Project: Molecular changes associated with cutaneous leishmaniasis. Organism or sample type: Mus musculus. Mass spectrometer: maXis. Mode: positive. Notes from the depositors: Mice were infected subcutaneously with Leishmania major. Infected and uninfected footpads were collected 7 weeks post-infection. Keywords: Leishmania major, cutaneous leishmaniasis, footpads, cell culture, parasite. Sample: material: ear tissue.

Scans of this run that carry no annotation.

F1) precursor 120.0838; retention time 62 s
strong (>30%): 103.0566 105.0474 120.0826
medium (5-30%): 77.0431 78.9872 80.0541 91.0580 93.0716 96.9995
weak (<5%): 102.0509

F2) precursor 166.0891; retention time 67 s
strong (>30%): 103.0565 120.0838
medium (5-30%): 84.9619 91.0566 93.0734 102.9739 121.0871
weak (<5%): 79.0568 104.0616 120.9848

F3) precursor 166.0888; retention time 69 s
strong (>30%): 103.0562 120.0832
medium (5-30%): 79.0572 84.9620 121.0883
weak (<5%): 77.0410 93.0745 105.0494 131.0514 166.0896

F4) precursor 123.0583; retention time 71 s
strong (>30%): 78.0360 80.0495 96.0456 123.0593
medium (5-30%): 91.9560 96.0336 106.0218

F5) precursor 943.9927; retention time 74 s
strong (>30%): 943.9871
medium (5-30%): 90.0968 154.9353 218.9580 324.0306 335.9387 352.9389 416.8466 612.6937 792.8348

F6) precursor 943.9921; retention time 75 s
strong (>30%): 943.9885
medium (5-30%): 376.9305 464.4373 524.6610 599.1229 652.6523 657.7469 687.8860 791.6408 838.7386

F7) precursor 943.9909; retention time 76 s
strong (>30%): 943.9911
medium (5-30%): 174.0426 304.9914 321.9249 333.1597 418.8439 486.7707 577.6631 631.8322 793.1456

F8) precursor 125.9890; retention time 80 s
strong (>30%): 84.9624
medium (5-30%): 102.9745 120.9619 120.9837
weak (<5%): 78.9999 97.0120 115.0155

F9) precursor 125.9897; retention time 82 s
strong (>30%): 84.9628
medium (5-30%): 102.9732 120.9838
weak (<5%): 79.0019 97.0033 99.0029 103.9722

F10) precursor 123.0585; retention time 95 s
strong (>30%): 80.0530 123.0586
medium (5-30%): 79.0564 96.0493 106.0311

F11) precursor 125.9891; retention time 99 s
strong (>30%): 84.9625 102.9742
medium (5-30%): 82.0698 97.0167 115.0145 120.9869

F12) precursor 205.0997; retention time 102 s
strong (>30%): 115.0561 118.0676 143.0743 144.0844 146.0639 188.0718
medium (5-30%): 117.0744 130.0653 132.0832 142.0675

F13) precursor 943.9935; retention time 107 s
strong (>30%): 943.9895
medium (5-30%): 392.7758 503.7450 513.7156 605.6561 618.8492 696.9006 717.0620 804.2772 856.8358

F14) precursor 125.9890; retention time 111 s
strong (>30%): 84.9622
medium (5-30%): 86.9950 97.0104 102.9722 120.9831

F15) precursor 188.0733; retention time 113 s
strong (>30%): 118.0672 136.9578 146.0643
medium (5-30%): 90.9494 91.0564 108.9595 118.9447 118.9704 123.9499 143.0761

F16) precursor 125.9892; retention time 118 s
strong (>30%): 84.9633
medium (5-30%): 102.9724 120.9841
weak (<5%): 103.9566 106.9647

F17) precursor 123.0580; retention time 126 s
strong (>30%): 80.0523 123.0584
medium (5-30%): 78.0389 96.0464 99.1341

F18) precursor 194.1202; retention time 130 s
strong (>30%): 107.0510 135.0470 194.1202
medium (5-30%): 77.0436 84.0849 84.9601 120.0830
weak (<5%): 79.0578 91.0551 95.0507

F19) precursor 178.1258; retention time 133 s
strong (>30%): 91.0571 119.0514
medium (5-30%): 94.9000 118.0585 120.0827 178.1259
weak (<5%): 77.0249 115.9546 142.1219 147.0818

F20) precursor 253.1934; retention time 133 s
strong (>30%): 81.0730 84.0827 123.1208 180.1043 253.1931
medium (5-30%): 95.0888 109.1042 110.0664 121.0432 152.1094

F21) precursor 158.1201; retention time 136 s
strong (>30%): 95.0887
medium (5-30%): 79.0583 81.0728 93.0730 95.0529 97.0674
weak (<5%): 91.0584 105.0466 123.0824 141.0916

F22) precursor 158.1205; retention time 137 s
strong (>30%): 81.0732 95.0884
medium (5-30%): 79.0584 83.0901 90.9486 92.9490 93.0711 97.0685 105.0479 123.0833

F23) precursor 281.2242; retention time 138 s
strong (>30%): 79.0570 81.0737 84.0842 123.1197 208.1367 281.2234
medium (5-30%): 93.0729 97.0686 206.1243 209.1392

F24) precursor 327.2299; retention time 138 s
strong (>30%): 81.0733 95.0881 140.1098 154.1257 171.1514
medium (5-30%): 79.0565 83.0887 91.0578 109.1033 112.1149

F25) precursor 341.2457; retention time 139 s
strong (>30%): 154.1257 171.1520
medium (5-30%): 79.0574 81.0731 83.0882 91.0576 93.0727 95.0885 109.1038 168.1423

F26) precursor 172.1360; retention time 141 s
strong (>30%): 81.0734 109.1037
medium (5-30%): 79.0582 83.0884 91.0588 93.0716 95.0889 107.0874 119.0880 155.1072

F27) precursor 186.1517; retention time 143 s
strong (>30%): 81.0733
medium (5-30%): 79.0573 82.0764 91.0575 95.0877 105.0720 123.1204
weak (<5%): 85.0658 133.1018 168.1379

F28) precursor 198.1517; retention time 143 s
strong (>30%): 81.0728 93.0738 95.0883
medium (5-30%): 79.0578 83.0893 91.0561 105.0484 135.1245 183.1436 198.1517

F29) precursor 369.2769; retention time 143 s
strong (>30%): 81.0732 95.0887 154.1264 182.1565
medium (5-30%): 83.0881 93.0724 109.1038 168.1413 171.1518 199.1836

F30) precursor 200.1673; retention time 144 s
strong (>30%): 81.0732 95.0891
medium (5-30%): 79.0574 82.0767 91.0570 93.0734 137.1370 165.1318 183.1411 200.1649

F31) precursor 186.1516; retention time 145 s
strong (>30%): 81.0736
medium (5-30%): 79.0575 82.0773 83.0904 85.0683 109.0719 123.1184 124.1276 133.1045 186.1532

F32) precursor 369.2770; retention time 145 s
strong (>30%): 81.0738 154.1254 182.1569 196.1720
medium (5-30%): 79.0578 93.0718 95.0874 168.1411 171.1526 199.1819

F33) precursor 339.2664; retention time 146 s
strong (>30%): 79.0575 81.0734 91.0576 93.0729 95.0889 105.0726 107.0877 119.0889 287.2027 305.2136

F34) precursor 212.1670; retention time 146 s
strong (>30%): 79.0568 81.0731 95.0884
medium (5-30%): 79.0240 91.0563 93.0755 105.0750 109.1042 161.1362 166.1573

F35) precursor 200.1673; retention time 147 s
strong (>30%): 81.0734 95.0890
medium (5-30%): 79.0573 85.0670 91.0560 93.0772 96.0907 107.0889 183.1402 200.1706

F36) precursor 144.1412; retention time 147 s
strong (>30%): 88.0800 121.9691 144.1421
medium (5-30%): 83.0540 83.0903 85.0690 97.0684 102.0912 103.9491 131.9651

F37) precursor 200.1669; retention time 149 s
strong (>30%): 79.0581 81.0729 95.0880
medium (5-30%): 83.0896 85.0682 93.0739 96.0934 137.1376 147.1184 183.1443

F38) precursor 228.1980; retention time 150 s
strong (>30%): 81.0732 95.0886 109.1048
medium (5-30%): 79.0574 83.0884 85.0676 96.0906 107.0877 133.1046 175.1502

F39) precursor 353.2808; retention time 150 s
strong (>30%): 79.0571 81.0732 91.0566 93.0725 95.0890 105.0735 107.0872 182.1557
medium (5-30%): 109.1042 301.2191

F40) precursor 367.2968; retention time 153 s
strong (>30%): 79.0572 81.0741 85.0307 91.0578 93.0733 95.0890 105.0726 107.0878 123.0829 315.2348

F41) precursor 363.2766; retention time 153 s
strong (>30%): 153.0052 155.0199 171.0171
medium (5-30%): 81.0722 93.0401 121.0177 137.0110 139.0249 157.0019 172.0171

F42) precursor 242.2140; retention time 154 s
strong (>30%): 79.0576 81.0730 95.0888
medium (5-30%): 91.0573 93.0714 97.1041 105.0739 109.1035 121.1048 189.1670

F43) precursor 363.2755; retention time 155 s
strong (>30%): 155.0211 171.0166
medium (5-30%): 121.0181 137.0115 153.0075 154.0051 156.9994 172.0164 173.0127 251.1453

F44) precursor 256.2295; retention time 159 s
strong (>30%): 81.0736 95.0880
medium (5-30%): 79.0569 97.1021 107.0897 119.0887 133.1004 198.0175 226.0080 256.2317

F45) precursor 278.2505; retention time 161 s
strong (>30%): 79.0572 81.0731 95.0887
medium (5-30%): 83.0881 91.0575 93.0730 107.0895 109.1034 121.1032 261.2225

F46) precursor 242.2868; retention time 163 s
strong (>30%): 242.2856
medium (5-30%): 83.0593 83.0898 85.0633 112.0758 119.0849 130.0777 131.0897 138.9974 200.2069

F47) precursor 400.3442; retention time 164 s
strong (>30%): 85.0317 398.2439 400.3457
medium (5-30%): 86.0345 200.2043
weak (<5%): 144.1048 341.2720

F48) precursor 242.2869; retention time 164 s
strong (>30%): 200.2021 242.2875
medium (5-30%): 92.0392 102.0968 105.0347 109.0691 116.1127 129.0529 137.1311 201.2133

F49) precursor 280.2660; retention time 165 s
strong (>30%): 79.0577 81.0729 83.0887 91.0584 93.0736 95.0884
medium (5-30%): 105.0475 105.0723 107.0882 109.1034

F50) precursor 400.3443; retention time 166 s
strong (>30%): 85.0315 398.2444
medium (5-30%): 400.3503
weak (<5%): 84.0839 86.0335 144.1028 200.2021 341.2737

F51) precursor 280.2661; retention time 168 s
strong (>30%): 79.0580 81.0737 91.0581 95.0885
medium (5-30%): 83.0890 86.0650 93.0732 107.0898 109.1040 121.1058

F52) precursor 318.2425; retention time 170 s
strong (>30%): 102.0933 318.2410
medium (5-30%): 83.0550 93.0726 122.1111 155.0674 188.1177 227.0383 232.9581 282.2884

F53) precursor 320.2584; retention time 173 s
strong (>30%): 320.2575
medium (5-30%): 102.0919 103.0579 145.0978 149.0764 184.0705 219.1487 235.0886 256.0273 318.2326

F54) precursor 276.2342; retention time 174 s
strong (>30%): 79.0580 86.0996 105.0720 135.1210
medium (5-30%): 91.0565 93.0721 117.0714 119.0754 147.1173 149.1350

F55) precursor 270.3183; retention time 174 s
strong (>30%): 270.3186
medium (5-30%): 80.0602 81.0745 84.0788 91.0540 93.0727 133.0781 135.0430 136.1191 170.0751

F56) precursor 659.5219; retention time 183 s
strong (>30%): 79.0568 81.0733 83.0882 95.0884 109.1043
medium (5-30%): 91.0579 93.0735 155.1084 172.1353 173.1206

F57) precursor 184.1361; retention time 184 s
strong (>30%): 79.0570 81.0727 116.9749
medium (5-30%): 93.0750 95.0769 96.0802 105.0476 107.0895 117.9872 121.1034

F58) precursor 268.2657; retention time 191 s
strong (>30%): 86.0656 93.0730 95.0903 97.0651 97.1030 105.0474 129.9972 142.9868 191.1865 251.2453

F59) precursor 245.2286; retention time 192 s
strong (>30%): 79.0575 81.0740 91.0582 93.0731 95.0886 105.0732 119.0879 121.1045 131.0886 245.2293

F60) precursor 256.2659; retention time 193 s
strong (>30%): 256.2659
medium (5-30%): 88.0788
weak (<5%): 82.0699 83.0898 86.0634 97.1044 100.0784 102.0947 116.1092 144.1423

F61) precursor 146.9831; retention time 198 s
strong (>30%): 123.9671
medium (5-30%): 100.9483 121.9672 133.9607 134.0056
weak (<5%): 126.1156

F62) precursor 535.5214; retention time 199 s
strong (>30%): 256.2661
medium (5-30%): 81.0730 83.0889 88.0789 95.0892 102.0950 109.1031 257.2693 263.2386 280.2657

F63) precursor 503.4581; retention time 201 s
strong (>30%): 81.0734 110.0630 123.1200 430.3699 503.4587
medium (5-30%): 79.0572 84.0840 95.0890 364.3242 431.3731

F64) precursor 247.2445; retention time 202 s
strong (>30%): 79.0575 81.0711 93.0725 95.0883 107.0891 124.0920 135.1208 247.2441
medium (5-30%): 91.0570 95.0541

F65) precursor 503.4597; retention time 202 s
strong (>30%): 81.0734 95.0884 123.1202 364.3221 430.3712 503.4604
medium (5-30%): 84.0838 110.0620 431.3751 432.3876

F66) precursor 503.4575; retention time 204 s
strong (>30%): 81.0730 123.1196 430.3686 503.4579
medium (5-30%): 84.0841 95.0898 110.0630 364.3240 431.3745 432.3823

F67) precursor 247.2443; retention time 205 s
strong (>30%): 79.0575 81.0729 93.0728 107.0893 121.1034 135.1210 247.2425
medium (5-30%): 91.0573 124.0898 149.1337

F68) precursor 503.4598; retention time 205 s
strong (>30%): 81.0724 95.0883 110.0619 123.1202 364.3219 430.3715 432.3836 503.4585
medium (5-30%): 84.0824 431.3698

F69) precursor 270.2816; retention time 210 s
strong (>30%): 270.2812
medium (5-30%): 83.0527 88.0791 102.0956
weak (<5%): 79.0595 84.0913 85.1068 149.1104 172.1754 258.2055

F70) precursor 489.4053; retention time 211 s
strong (>30%): 489.4044
medium (5-30%): 144.1040 147.9924 162.9991 185.1366 208.1303 405.1286 486.4617 487.3797
weak (<5%): 149.0164

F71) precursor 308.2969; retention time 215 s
strong (>30%): 79.0579 81.0733 95.0883
medium (5-30%): 83.0905 100.1168 105.0738 123.1204 147.1197 161.1298 242.0741

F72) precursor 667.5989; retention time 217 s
strong (>30%): 79.0577 81.0735 95.0878
medium (5-30%): 83.0892 91.0581 93.0730 107.0907 109.1042 131.0887 193.1604

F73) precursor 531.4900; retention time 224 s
strong (>30%): 81.0730 123.1202 392.3535 458.4001 531.4901
medium (5-30%): 84.0847 95.0893 110.0628 393.3599 459.4051

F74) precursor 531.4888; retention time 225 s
strong (>30%): 81.0732 84.0836 95.0880 123.1202 458.3998 531.4885
medium (5-30%): 110.0632 392.3592 459.4076 460.4198

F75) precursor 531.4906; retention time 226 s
strong (>30%): 81.0738 110.0628 123.1195 458.4030 531.4896
medium (5-30%): 84.0837 95.0883 124.1225 392.3520 459.4033

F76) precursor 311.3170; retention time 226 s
strong (>30%): 79.0578 81.0729 83.0888 86.0631 93.0726 95.0883 97.0684 100.0785 275.2748 293.2862

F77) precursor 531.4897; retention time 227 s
strong (>30%): 81.0725 84.0838 110.0633 123.1193 458.3989 531.4904
medium (5-30%): 83.0894 95.0891 392.3578 430.4072

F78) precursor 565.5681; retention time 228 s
strong (>30%): 284.2975
medium (5-30%): 83.0889 88.0799 97.1033 256.2665 282.2809 283.2862 285.3012
weak (<5%): 102.0924 111.0830

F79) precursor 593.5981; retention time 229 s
strong (>30%): 86.0994 184.0766 284.2962
medium (5-30%): 83.0886 100.0777 104.1106 125.0013 282.2827 285.3022 310.3129

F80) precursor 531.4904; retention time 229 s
strong (>30%): 81.0731 95.0885 123.1209 458.4031 531.4903
medium (5-30%): 84.0831 110.0637 392.3540 459.4024 460.4094

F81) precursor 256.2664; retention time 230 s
strong (>30%): 256.2654
medium (5-30%): 85.0825 88.0781 97.1052
weak (<5%): 81.0742 83.0895 84.0832 96.0919 116.1132 168.1810

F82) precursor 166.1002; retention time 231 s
strong (>30%): 124.0910
medium (5-30%): 82.0504 83.0636 125.0429 125.0697
weak (<5%): 123.0829

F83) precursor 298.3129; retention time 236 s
strong (>30%): 298.3138
medium (5-30%): 83.0898 85.1031 88.0797 95.0864 116.1131 163.1343 171.0270 256.2614 296.2962

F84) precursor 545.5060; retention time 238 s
strong (>30%): 81.0731 84.0831 123.1199 472.4170 545.5078
medium (5-30%): 95.0886 110.0615 406.3740 473.4215 543.4935

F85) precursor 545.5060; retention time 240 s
strong (>30%): 81.0730 84.0840 123.1194 472.4142 545.5081
medium (5-30%): 82.0768 95.0905 110.0629 184.0725 406.3703

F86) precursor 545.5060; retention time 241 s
strong (>30%): 81.0732 123.1200 472.4172 545.5054
medium (5-30%): 84.0831 95.0880 110.0631 124.1222 406.3757 473.4171

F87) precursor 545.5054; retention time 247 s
strong (>30%): 81.0726 110.0625 123.1201 472.4152 545.5040
medium (5-30%): 84.0832 95.0881 406.3710 473.4191 474.4219

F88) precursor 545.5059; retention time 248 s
strong (>30%): 81.0725 123.1203 545.5042
medium (5-30%): 84.0838 95.0881 124.1239 184.0759 406.3690 472.4163 474.4322

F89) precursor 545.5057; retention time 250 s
strong (>30%): 81.0732 123.1199 472.4171 545.5062
medium (5-30%): 84.0841 95.0898 184.0767 406.3701 473.4198 474.4339

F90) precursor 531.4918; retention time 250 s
strong (>30%): 81.0723 123.1193 458.4008 459.4193 531.4898
medium (5-30%): 82.0679 105.0470 124.1256 180.1049 392.3584

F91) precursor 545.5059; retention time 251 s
strong (>30%): 81.0727 123.1201 472.4175
medium (5-30%): 84.0835 95.0883 110.0630 184.0763 406.3738 474.4297 545.5046

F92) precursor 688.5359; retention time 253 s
strong (>30%): 184.0758 236.2396
medium (5-30%): 82.0676 86.0998 93.0733 125.0023 224.2391 237.2435 254.2483 490.4708

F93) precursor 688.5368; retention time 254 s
strong (>30%): 184.0760 236.2399
medium (5-30%): 82.0692 86.1000 125.0034 224.2380 237.2432 254.2480 264.2709 490.4661

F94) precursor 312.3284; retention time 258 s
strong (>30%): 312.3300
medium (5-30%): 81.0738 88.0790 139.1144
weak (<5%): 86.0642 93.0732 96.0879 102.0897 116.1087 310.3112

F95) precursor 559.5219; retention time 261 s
strong (>30%): 81.0730 84.0842 110.0624 123.1191 486.4346 559.5208
medium (5-30%): 95.0891 250.2572 420.3853 487.4337

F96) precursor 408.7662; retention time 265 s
strong (>30%): 86.0996 125.0005 184.0748
medium (5-30%): 98.9869 102.0938 124.9841 131.0046 140.9857 264.2704 367.0960

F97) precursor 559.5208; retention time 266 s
strong (>30%): 81.0731 123.1193 486.4309 559.5197
medium (5-30%): 84.0845 95.0879 110.0626 124.1241 420.3809 488.4460

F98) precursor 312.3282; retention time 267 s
strong (>30%): 312.3303
medium (5-30%): 86.0632 95.0548 95.0882 97.0679 97.1054 116.1095 142.0882 200.2041 271.2801

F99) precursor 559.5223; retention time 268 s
strong (>30%): 81.0735 95.0883 110.0638 123.1193 486.4323 559.5211
medium (5-30%): 84.0846 109.1033 420.3855 488.4492

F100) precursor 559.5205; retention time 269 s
strong (>30%): 81.0728 123.1194 486.4323 559.5216
medium (5-30%): 84.0844 95.0882 110.0624 420.3842 487.4362 488.4481
